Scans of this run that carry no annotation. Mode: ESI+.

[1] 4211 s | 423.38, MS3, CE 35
405.5242/100;365.3009/51;269.2833/50;229.0770/40;203.1421/39;255.2678/38;285.0636/36;283.3596/34;217.4418/34;195.1804/32

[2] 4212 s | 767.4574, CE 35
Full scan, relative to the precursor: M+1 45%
749.8709/100;749.0599/33;567.6458/30;653.6070/29;422.6575/29;645.7284/17;428.7665/16;625.4028/11;413.4503/8

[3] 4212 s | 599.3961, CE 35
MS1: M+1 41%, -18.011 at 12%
581.3754/100;423.4621/52;441.4172/30;405.4402/23;351.1657/8;365.3546/6;379.2421/6;563.4633/6;421.2791/6;247.2093/5

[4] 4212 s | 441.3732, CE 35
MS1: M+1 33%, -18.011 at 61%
423.3949/100;405.4093/14;383.4514/6;233.1543/5;189.0197/5;287.2436/4;273.1861/4;203.1959/4;243.1103/3;247.1974/3

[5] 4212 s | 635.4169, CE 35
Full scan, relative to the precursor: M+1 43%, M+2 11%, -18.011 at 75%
590.5782/100;530.8248/93;600.7819/87;524.5133/80;617.5529/71;254.1437/69;547.5694/68;289.0080/53;507.4388/53;245.0116/44

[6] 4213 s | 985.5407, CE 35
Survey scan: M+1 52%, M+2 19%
903.8669/100;927.1868/92;879.6725/76;920.9746/61;845.5667/57;722.5236/52;720.2722/49;753.4191/49;854.6658/42;662.5392/37

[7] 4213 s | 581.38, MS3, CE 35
405.5102/100;365.4261/51;563.2964/48;257.2490/30;227.2383/30;551.5089/27;375.2792/25;539.2461/18;281.3428/16;445.3517/16

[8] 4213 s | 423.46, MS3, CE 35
405.3777/100;203.1450/59;229.1375/23;269.4030/22;215.1508/21;162.9822/20;189.3384/19;217.0634/17;365.5157/16;231.2355/15

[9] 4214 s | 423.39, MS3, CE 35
405.5400/100;365.3888/51;257.2408/46;213.2739/29;227.3544/21;203.1684/20;145.1906/20;199.1252/20;255.1791/19;271.1298/19

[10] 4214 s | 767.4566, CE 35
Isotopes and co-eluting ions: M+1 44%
749.6357/100;750.6228/85;441.4416/69;377.2640/55;616.7879/34;205.0401/32;663.6780/27;423.3505/17;270.9196/13

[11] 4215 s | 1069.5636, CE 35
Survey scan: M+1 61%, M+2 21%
810.0182/100;907.3472/58;837.9203/54;956.7296/50;549.3978/50;974.3594/47;1051.8943/45;997.7065/45;1050.8154/32

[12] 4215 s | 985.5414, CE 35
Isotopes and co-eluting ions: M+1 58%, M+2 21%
966.9290/100;866.7834/53;855.0309/51;924.2520/48;882.6263/40;576.0616/34;661.1884/32;837.0859/22;741.4357/21;742.2390/19

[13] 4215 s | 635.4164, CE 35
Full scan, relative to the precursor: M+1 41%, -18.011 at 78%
375.2546/100;251.1383/44;552.4360/42;537.3162/38;580.2530/36;505.1361/33;564.3032/30;618.4663/23;448.2559/11

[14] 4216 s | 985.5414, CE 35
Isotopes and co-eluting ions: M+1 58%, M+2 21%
941.3652/100;864.0924/89;803.4938/88;838.7698/85;874.5188/76;774.2142/61;968.5880/45;765.2206/34;855.8623/33;795.6747/29

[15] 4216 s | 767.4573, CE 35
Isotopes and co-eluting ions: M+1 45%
717.5099/100;749.7439/38;749.0475/27;745.6179/22;731.5704/15

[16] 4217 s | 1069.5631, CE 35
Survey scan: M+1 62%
1051.5370/100;674.1625/72;584.7367/41;992.7573/36;704.1841/29;892.5402/25;699.8716/23;970.5638/20

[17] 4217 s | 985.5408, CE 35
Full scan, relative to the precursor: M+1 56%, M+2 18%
894.3607/100;423.8127/88;590.4512/54;745.3767/45;967.6282/35;397.4130/31;923.6750/28;928.6732/28;823.3672/27;819.5106/27

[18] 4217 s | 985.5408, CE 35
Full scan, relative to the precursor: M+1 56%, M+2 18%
968.0867/100;847.6031/96;809.7611/80;937.5182/74;948.7070/69;652.5026/67;873.5516/59;752.2391/57;938.7904/57;483.2904/42

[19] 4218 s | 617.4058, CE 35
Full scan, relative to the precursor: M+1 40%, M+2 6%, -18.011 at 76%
600.5578/100;599.8729/61;430.3390/31;582.3727/23;184.0850/20;487.2675/18;374.3283/15;439.4311/13;609.1884/11;586.5795/11

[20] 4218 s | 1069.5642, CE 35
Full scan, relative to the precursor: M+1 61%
1044.6035/100;757.5468/41;852.7230/31;460.8083/26;911.5522/23;572.2358/21;910.4908/17;841.5173/16;661.4019/13;654.5303/10

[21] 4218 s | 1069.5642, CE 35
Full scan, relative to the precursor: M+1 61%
1061.3898/100;812.5826/97;1041.6760/55;666.7542/52;954.3976/44;978.8459/40;953.5457/37;944.6630/36;998.9644/31;1042.8618/28

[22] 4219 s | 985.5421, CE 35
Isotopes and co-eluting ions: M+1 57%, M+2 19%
968.7588/100;959.9484/58;969.8000/54;907.6959/48;847.1117/44;927.2875/40;692.8196/34;955.5142/34;849.3842/33;905.0720/33

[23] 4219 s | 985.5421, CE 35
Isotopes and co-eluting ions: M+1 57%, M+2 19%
775.5719/100;869.5099/82;949.6152/81;951.5886/75;895.1372/72;969.8191/64;424.2761/53;960.0996/52;914.0862/50;908.0371/50

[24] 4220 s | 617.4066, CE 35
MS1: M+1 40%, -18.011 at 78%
600.4557/100;599.5556/33;511.3450/31;453.0605/25;609.7368/23;586.2305/21;436.2858/19;340.1824/19;430.2617/19;292.1073/18

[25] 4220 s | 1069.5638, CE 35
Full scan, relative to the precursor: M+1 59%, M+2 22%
844.7279/100;701.6926/88;906.9309/88;982.4707/79;1034.7520/70;819.8053/52;874.4144/52;776.4132/50;471.6791/48;557.2457/47

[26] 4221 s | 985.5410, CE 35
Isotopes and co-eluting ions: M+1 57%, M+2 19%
971.0500/100;775.4906/69;915.7015/68;878.9929/56;717.2701/28;969.2627/27;924.1505/26;932.7339/24;910.8542/21;979.2565/21

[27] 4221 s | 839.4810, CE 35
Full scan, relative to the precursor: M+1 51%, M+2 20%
827.0004/100;710.3817/22;644.6602/18;398.3904/15;430.9062/13;508.3671/12;534.4111/10;651.0693/9;726.8438/6;789.6736/5

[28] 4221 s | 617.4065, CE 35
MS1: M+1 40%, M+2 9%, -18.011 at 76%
600.3984/100;599.4098/27;487.2267/21;423.3910/17;429.9479/14;601.4752/14;184.1932/12;529.1057/11;594.6057/9;471.1217/9

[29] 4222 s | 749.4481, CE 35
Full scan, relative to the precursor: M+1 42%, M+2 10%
554.6465/100;618.5530/62;662.6021/52;600.1297/50;679.5472/50;740.7411/45;522.4933/43;625.3017/43;599.1252/38;560.5185/29

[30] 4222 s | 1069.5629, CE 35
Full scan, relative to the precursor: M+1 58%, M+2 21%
953.8850/100;718.9783/55;852.5250/34;986.8644/31;647.6271/24;1052.3655/15;1035.8541/9

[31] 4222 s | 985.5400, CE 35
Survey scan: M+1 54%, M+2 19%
837.5598/100;847.6671/86;473.3699/68;961.6843/54;782.6317/49;839.6066/47;695.7007/43;617.3058/36;719.7897/25;340.0503/15

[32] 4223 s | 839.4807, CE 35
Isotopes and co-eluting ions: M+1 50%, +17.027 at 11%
821.5212/100;803.3256/56;735.6303/44;722.4023/39;664.4156/38;566.8622/36;576.6451/32;561.6054/29;653.5193/23;740.9036/17

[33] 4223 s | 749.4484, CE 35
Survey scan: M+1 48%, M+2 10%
731.5575/100;705.3000/73;677.8929/69;626.8762/56;634.2238/48;563.3429/41;474.3367/39;713.5715/37;620.4697/34;574.5721/29

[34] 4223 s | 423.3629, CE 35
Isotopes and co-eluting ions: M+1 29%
405.3951/100;203.0774/44;201.1488/19;255.2526/19;189.0172/16;216.7476/15;213.1555/14;247.1320/13;257.3015/11;299.2487/11

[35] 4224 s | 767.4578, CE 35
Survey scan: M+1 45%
441.3486/100;423.3655/70;599.2371/65;749.0630/50;617.2360/46;750.2506/29;634.8522/20;734.3682/13;661.3881/12;442.3477/12

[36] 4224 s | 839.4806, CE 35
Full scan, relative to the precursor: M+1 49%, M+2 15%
830.6998/100;816.7627/91;653.8611/58;656.6472/48;506.2421/38;640.7101/38;554.2911/36;489.4825/27;720.4063/26;497.4609/21

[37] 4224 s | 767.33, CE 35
654.7750/100;748.3357/77;377.2747/61;680.0748/40;565.0999/28

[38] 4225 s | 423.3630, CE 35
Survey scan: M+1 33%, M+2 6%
405.4420/100;203.1679/41;365.3263/37;255.1237/27;285.2977/19;215.1825/15;271.2326/15;297.2861/14;259.1394/14;269.3112/12

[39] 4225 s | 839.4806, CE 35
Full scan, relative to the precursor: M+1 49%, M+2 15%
718.4113/100;822.8640/100;792.1074/93;578.4679/85;704.6111/73;804.4182/65;679.7464/60;782.9699/49;362.9711/47;720.7626/34

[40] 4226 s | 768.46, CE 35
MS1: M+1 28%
750.5731/100;749.7141/83;734.4608/70;680.4116/59;442.3909/47;655.2359/47;661.2663/42;526.6086/39;622.3698/38;395.6841/38

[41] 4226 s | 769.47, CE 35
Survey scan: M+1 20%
557.3018/100;751.6215/11;728.7232/10;735.3995/9;720.1915/9;656.0427/8;662.9567/7;473.4517/7;759.1518/7;664.6281/7

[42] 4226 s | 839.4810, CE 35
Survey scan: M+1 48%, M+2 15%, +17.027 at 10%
673.9891/100;688.6841/46;728.9277/31;822.7187/31;626.1812/26;613.7032/19;784.1540/18;585.7333/18;550.4455/17;727.7208/16

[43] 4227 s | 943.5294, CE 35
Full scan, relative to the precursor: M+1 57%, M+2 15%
925.6519/100;852.7328/69;620.4175/56;739.6190/52;814.0093/46;824.4688/44;610.0931/42;830.4247/41;658.3124/37;670.9876/35

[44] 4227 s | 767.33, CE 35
749.5098/100;748.8664/87;750.3752/56;679.4698/45;704.2789/42;697.5464/41;377.4554/39;424.0719/37;649.6723/32;441.4858/22

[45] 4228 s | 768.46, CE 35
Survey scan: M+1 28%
442.3812/100;750.2593/79;441.4593/48;618.4162/48;617.5737/41;749.3307/35;734.4831/31;600.3256/25;737.4929/23;391.3992/18

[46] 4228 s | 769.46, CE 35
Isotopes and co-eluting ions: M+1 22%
557.4709/100;754.7888/25;429.1523/19;735.7067/19;751.1221/18;703.7192/18;567.5269/17;599.0911/16;441.1896/15;510.2112/14

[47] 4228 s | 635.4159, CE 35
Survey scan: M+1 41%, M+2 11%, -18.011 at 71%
617.3334/100;587.1483/34;625.1548/32;513.0071/30;584.9866/26;603.3223/26;588.3821/22;414.3758/20;452.1030/17;544.0970/16

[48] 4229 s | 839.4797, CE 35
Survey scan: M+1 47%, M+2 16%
822.4449/100;821.7621/93;560.4049/90;628.3655/87;635.6871/76;613.6657/75;726.9052/72;558.4319/69;675.4151/68;406.2990/65

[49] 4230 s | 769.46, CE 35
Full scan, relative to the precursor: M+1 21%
557.2715/100;751.3265/41;650.6456/21;702.7175/15;618.0436/14;704.1704/13;647.7005/12;557.9035/10;584.6221/10;613.6048/7

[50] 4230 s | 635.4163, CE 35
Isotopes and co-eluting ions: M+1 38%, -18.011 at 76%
617.3156/100;486.3158/56;373.3538/44;514.1201/40;599.5032/39;463.2876/38;623.4920/37;560.3976/36;541.0540/32;616.3434/31

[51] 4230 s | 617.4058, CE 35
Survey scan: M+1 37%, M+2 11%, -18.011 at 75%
585.3408/100;599.4395/70;584.6349/29;423.3870/24;581.4441/20;441.4239/20;367.2310/15;513.5413/14;535.1699/10;529.4014/10

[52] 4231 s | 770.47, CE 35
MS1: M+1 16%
558.3602/100;752.1840/93;557.3981/43;689.0009/43;639.5737/36;747.1294/33;637.4162/29;756.9219/28;663.2352/28;621.4852/26

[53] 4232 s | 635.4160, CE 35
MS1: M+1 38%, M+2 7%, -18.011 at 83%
617.1365/100;512.8156/37;612.9841/22;437.8204/21;552.2499/20;415.3922/15;561.5039/15;441.4600/14;454.4739/14;589.4171/12

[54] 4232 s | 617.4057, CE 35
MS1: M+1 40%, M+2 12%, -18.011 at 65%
585.3111/100;599.4725/83;423.2307/26;598.8299/23;584.1805/22;600.3492/15;581.2794/14;607.8901/12;394.3528/12;534.5539/9

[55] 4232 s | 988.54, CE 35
966.3206/100;970.6758/98;806.5267/57;909.5188/53;754.4727/52;727.1918/49;941.8453/39;875.7017/38;598.5576/38;934.1923/35

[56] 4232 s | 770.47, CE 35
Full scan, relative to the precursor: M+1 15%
558.4589/100;752.3094/48;736.8486/45;580.1266/24;658.0117/24;715.7675/22;560.4671/22;523.8606/20;747.8063/19;641.0244/19

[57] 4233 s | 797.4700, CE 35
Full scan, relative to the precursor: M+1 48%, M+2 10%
779.5486/100;684.6659/97;718.5097/96;665.5797/72;769.6077/70;627.6577/69;768.6269/61;761.4537/45;538.5598/36;441.7134/34

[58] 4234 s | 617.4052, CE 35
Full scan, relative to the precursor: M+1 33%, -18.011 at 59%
599.2624/100;585.3643/34;584.5609/17;607.6948/16;368.0861/11;423.4409/8;530.6603/8;486.2969/7;567.2581/6;600.3746/5

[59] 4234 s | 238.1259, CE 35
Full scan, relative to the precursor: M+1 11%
220.0506/100;223.1870/45;194.1019/12;176.0199/7;153.9270/3;178.1084/3;164.0295/3;172.1310/3;190.0823/3;208.1830/3

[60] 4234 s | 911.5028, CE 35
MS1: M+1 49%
856.6774/100;892.3427/86;820.5524/70;534.0764/57;881.7835/53;634.5070/50;566.1398/46;811.4105/39;623.4962/39;847.8107/38

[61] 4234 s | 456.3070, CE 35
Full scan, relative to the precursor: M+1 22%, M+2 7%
339.3832/100;438.2702/82;313.3740/30;410.3391/24

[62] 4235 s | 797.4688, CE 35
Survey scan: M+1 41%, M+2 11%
599.2510/100;423.4244/54;415.9246/49;581.5775/39;632.6771/34;441.3843/34;779.3149/31;478.7955/31;740.7045/20;685.9370/19

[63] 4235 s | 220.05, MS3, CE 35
179.0398/100;203.1364/81;164.0493/80;178.0072/71;177.0884/69;172.1318/69;99.8956/67;162.9900/61;187.1969/54;145.0375/50

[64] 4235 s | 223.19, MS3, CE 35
176.0579/100;208.0463/43;179.0657/36;206.1418/31;190.0661/16;178.0895/9;176.8775/6;171.9886/6;140.0137/5;193.8813/5

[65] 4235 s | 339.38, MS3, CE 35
187.0313/100;293.2751/13;267.2653/9;143.1035/9;249.2323/9;98.0449/8;269.3367/6;220.2465/5;255.1762/5;250.3953/4

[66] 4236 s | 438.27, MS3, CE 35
410.2923/100;286.2073/70;392.4333/22;339.3470/9;268.2183/6;240.1555/4;420.1363/2;255.1730/1;336.5567/1

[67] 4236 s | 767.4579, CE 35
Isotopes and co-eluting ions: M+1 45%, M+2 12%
749.1925/100;441.4248/37;646.9453/35;567.2930/31;749.8010/29;657.9993/28;745.3705/27;581.1537/26;617.2144/26;693.9548/25

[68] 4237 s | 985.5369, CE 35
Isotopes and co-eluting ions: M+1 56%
797.7883/100;441.4525/76;953.2418/74;918.7052/73;966.4564/67;908.5179/53;895.0947/45;642.2795/40;839.8895/37;819.4113/37

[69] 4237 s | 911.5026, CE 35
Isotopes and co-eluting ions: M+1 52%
893.2961/100;690.0223/41;838.7757/36;512.9485/32;793.3652/28;639.5850/23;836.8137/23;284.1340/20;894.4478/20;591.3391/18

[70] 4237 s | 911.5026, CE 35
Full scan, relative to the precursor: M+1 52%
894.4770/100;818.9002/53;817.1354/50;882.3110/44;806.1331/39;799.9808/31;887.3428/31;901.9247/26;663.0333/24;523.3231/24

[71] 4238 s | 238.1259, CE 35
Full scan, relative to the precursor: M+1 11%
220.0876/100;223.1327/40;194.1565/11;176.1173/8;120.9866/4;154.0070/4;208.0860/4;164.0323/4;99.9019/3;178.0782/3

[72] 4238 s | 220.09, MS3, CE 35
172.1144/100;179.1490/68;178.1704/55;164.0913/53;151.2528/39;177.0569/38;187.2872/35;162.9480/30;204.9711/29;151.9952/28

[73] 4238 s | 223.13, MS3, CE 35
176.1104/100;179.0944/59;208.1676/56;190.1192/36;206.1628/27;178.0716/15;177.1477/11;180.1062/9;204.2267/7;191.2286/5

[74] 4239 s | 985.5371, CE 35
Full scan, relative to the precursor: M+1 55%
966.9094/100;928.0393/87;958.8577/76;581.3787/76;969.6562/72;627.1488/70;814.2455/68;782.4843/67;797.4819/67;925.6890/66

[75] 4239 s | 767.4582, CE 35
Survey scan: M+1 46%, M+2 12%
599.3308/100;734.7486/40;581.2445/38;749.2880/36;742.5347/35;674.8998/35;441.4415/29;724.0948/25;616.8057/20;693.6006/19

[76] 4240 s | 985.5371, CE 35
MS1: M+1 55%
441.4519/100;599.3712/82;797.1254/78;967.3409/66;822.6019/46;333.2693/39;442.1960/33;968.0116/33;817.8657/32;656.3627/31

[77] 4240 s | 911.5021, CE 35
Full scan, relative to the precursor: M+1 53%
893.2092/100;899.0252/48;574.4641/45;865.9045/44;617.5932/44;903.1479/40;849.4699/38;673.8766/32;772.1440/32;893.8774/31

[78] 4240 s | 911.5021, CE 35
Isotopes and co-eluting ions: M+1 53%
887.1811/100;882.1695/65;598.6075/33;509.4879/28;742.6249/27;811.7328/27;351.3781/26;842.2675/25;846.4621/25;511.1630/24

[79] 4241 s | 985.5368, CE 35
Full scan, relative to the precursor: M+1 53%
599.4355/100;852.8042/77;441.3370/68;967.4723/54;827.2753/40;838.5028/40;740.6542/39;722.5883/37;940.0795/32;382.3799/31

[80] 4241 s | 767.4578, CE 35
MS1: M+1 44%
599.3678/100;754.2408/87;441.3625/85;749.7648/60;755.4391/55;679.6318/42;761.2809/39;278.8916/34;635.2747/29;748.8160/27

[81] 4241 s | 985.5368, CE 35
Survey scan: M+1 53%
969.6027/100;968.3920/100;965.6980/89;423.1866/88;797.3730/78;599.3856/72;827.1451/64;717.5995/61;801.3683/57;683.9740/56

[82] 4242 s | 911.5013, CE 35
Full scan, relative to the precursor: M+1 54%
882.1229/100;807.9387/46;790.2806/40;847.2078/38;719.6607/34;612.8102/28;882.8021/27;794.4897/24;747.7000/23;544.9747/23

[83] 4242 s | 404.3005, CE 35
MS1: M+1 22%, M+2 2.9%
386.2382/100;368.2955/52;350.2596/5;281.2033/1

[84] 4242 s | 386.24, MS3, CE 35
368.3141/100;281.2337/5;340.3431/4;350.4059/3;263.2813/2;299.0392/1

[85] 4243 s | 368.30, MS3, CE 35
350.3990/100;322.3952/97;340.2419/87;263.2646/47;245.2441/31;281.1978/30;105.9958/8;163.0902/6;161.0661/4;253.1782/4

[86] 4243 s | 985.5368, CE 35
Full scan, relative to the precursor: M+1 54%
968.0531/100;784.5641/70;873.6991/51;797.2595/40;600.4907/39;616.6320/36;965.4587/36;942.2793/31;766.4841/29;898.5287/28

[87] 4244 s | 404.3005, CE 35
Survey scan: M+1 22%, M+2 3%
386.2559/100;368.2440/57;350.2784/5;299.0595/1

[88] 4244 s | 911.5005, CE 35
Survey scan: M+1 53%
752.4639/100;883.1619/87;751.3249/79;765.6436/58;786.5502/53;895.5677/37;851.4162/35;877.4512/34;510.2458/32;894.9287/31

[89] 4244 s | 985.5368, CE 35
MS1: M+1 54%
954.3304/100;908.2075/69;863.1705/68;922.4301/63;840.7505/60;918.0310/60;914.3622/60;946.6509/54;928.1141/49;898.4562/43

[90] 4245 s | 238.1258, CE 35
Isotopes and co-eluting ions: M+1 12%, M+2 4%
220.0640/100;223.0372/42;194.0611/11;175.9810/9;178.0444/4;99.9395/4;179.0682/3;164.0885/3;177.1226/3;153.9975/3

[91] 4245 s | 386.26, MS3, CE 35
368.3110/100;281.1595/5;340.3847/5;350.3586/3;263.1707/2

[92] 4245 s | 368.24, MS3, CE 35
340.3646/100;322.3383/78;350.3294/67;263.2631/35;245.2486/27;281.1346/26;106.0316/6;284.2681/6;179.1344/4;147.0877/4

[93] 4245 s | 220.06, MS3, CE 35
172.1370/100;202.9889/67;179.1436/65;178.0814/62;163.1570/61;152.0664/59;164.0679/52;177.0685/49;186.0403/45;99.9910/43

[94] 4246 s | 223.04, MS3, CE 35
176.1438/100;179.1369/36;208.1833/31;178.1617/24;206.1263/23;190.0610/15;160.2045/14;177.0751/8;205.0113/3;179.7524/3

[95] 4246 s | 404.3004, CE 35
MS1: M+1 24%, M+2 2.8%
386.2846/100;368.3213/52;350.2866/5;281.1384/1

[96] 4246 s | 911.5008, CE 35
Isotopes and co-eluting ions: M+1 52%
831.4195/100;881.0958/92;423.4849/60;681.9692/49;645.2266/47;883.7396/46;459.3121/42;894.7859/41;722.5021/34;460.0612/33

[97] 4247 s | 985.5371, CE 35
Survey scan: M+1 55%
896.0740/100;877.6272/88;969.5695/77;913.1117/64;928.3413/53;855.4927/52;905.9723/50;953.5859/44;601.3099/38;758.0468/33

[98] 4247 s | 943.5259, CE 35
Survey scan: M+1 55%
853.7234/100;765.0931/85;782.9753/85;640.3597/81;700.5463/68;920.0712/51;866.5936/50;822.0228/45;831.5417/45;765.8537/45

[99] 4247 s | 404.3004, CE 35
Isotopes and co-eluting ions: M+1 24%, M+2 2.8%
387.3537/100;369.2774/56;351.3384/5;282.1237/3;261.1556/1

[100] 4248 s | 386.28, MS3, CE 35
368.2826/100;281.1731/5;340.2940/4;350.3504/2;263.2709/2

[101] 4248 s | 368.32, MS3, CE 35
350.3551/100;340.3370/95;322.3974/84;263.2682/67;245.2186/40;281.3009/24;105.9206/11;161.0723/7;284.3956/7;298.6995/7

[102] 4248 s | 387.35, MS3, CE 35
369.3839/100;341.3456/5;351.2370/4;282.2510/3;370.3753/2;264.3148/2

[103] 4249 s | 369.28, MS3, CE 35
341.2925/100;351.4453/96;323.3483/91;264.3007/38;246.3334/26;282.5717/10;179.0243/9;281.9291/8;245.2325/8;263.3589/5

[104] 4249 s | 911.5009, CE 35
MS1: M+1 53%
895.4637/100;878.4009/65;540.2192/30;744.9807/27;904.2320/26;779.1534/20;557.4808/18;796.0624/18;739.7518/18;609.3978/18

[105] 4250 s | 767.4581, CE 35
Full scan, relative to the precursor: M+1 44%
751.9141/100;749.6647/71;506.6096/67;612.3951/58;546.9007/55;702.2603/53;756.0374/48;643.3654/45;509.4469/44;616.3422/40

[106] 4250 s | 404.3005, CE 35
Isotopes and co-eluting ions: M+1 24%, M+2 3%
387.3704/100;369.3237/62;386.4654/20;368.4416/12;351.3996/5;300.0526/1

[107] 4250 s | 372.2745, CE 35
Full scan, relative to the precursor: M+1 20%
354.2897/100

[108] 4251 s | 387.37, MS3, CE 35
369.3252/100;341.3880/7;282.0841/3;351.4015/2;323.3464/2;264.3731/2

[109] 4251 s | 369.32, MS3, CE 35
351.4141/100;341.3313/90;323.3198/51;264.1827/35;246.1867/15;282.1693/14;281.1669/9;106.9513/5;210.4036/5;167.0660/5

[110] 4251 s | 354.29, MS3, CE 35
336.3858/100;105.9935/50;249.2571/37;231.3048/31;272.1044/15;345.1613/10;270.1769/9;308.4388/8;147.0001/7;326.0061/7

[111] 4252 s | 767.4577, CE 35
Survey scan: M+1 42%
750.5245/100;682.2016/92;722.5985/90;699.4433/89;637.3815/84;743.2081/70;749.7640/69;709.9167/61;636.3561/59;664.5273/58

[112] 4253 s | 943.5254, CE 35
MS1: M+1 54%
610.6682/100;911.7763/82;904.6229/65;810.3676/63;540.6053/50;813.2714/47;620.9184/45;617.0169/41;925.8047/39;764.7217/39

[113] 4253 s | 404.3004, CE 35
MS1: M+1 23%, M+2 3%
387.2981/100;369.4098/54;386.4092/12;351.3339/5;323.2541/1

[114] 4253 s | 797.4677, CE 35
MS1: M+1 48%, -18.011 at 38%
599.4436/100;423.2955/53;441.3087/50;780.1099/15;581.2583/15;779.0671/13;753.5629/13;788.2696/12;458.5134/10;785.0215/9

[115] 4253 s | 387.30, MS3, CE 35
369.4079/100;351.3175/5;341.4158/2;282.3217/2;281.4616/2

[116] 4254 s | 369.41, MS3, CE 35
341.2086/100;323.3074/82;351.3947/53;246.3292/36;282.2360/31;264.3038/26;285.3149/11;263.0874/9;245.4408/9;199.0138/6

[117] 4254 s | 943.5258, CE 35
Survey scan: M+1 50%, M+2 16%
925.6973/100;929.3000/67;867.1876/59;828.1049/57;859.3797/53;568.0289/52;822.0414/48;868.0656/46;812.3122/41;781.4947/40

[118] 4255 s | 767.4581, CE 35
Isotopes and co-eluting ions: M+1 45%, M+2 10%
750.5160/100;630.1234/28;661.0970/26;734.7544/24;756.4333/20;688.3264/19;740.3574/17;620.8555/17;754.3632/16;751.4940/16

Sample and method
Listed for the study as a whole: food metagenome, blank sample
Acquired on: LTQ-FT (Thermo Fisher Scientific)
Sample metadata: organism: food metagenome; food: Natto
Title: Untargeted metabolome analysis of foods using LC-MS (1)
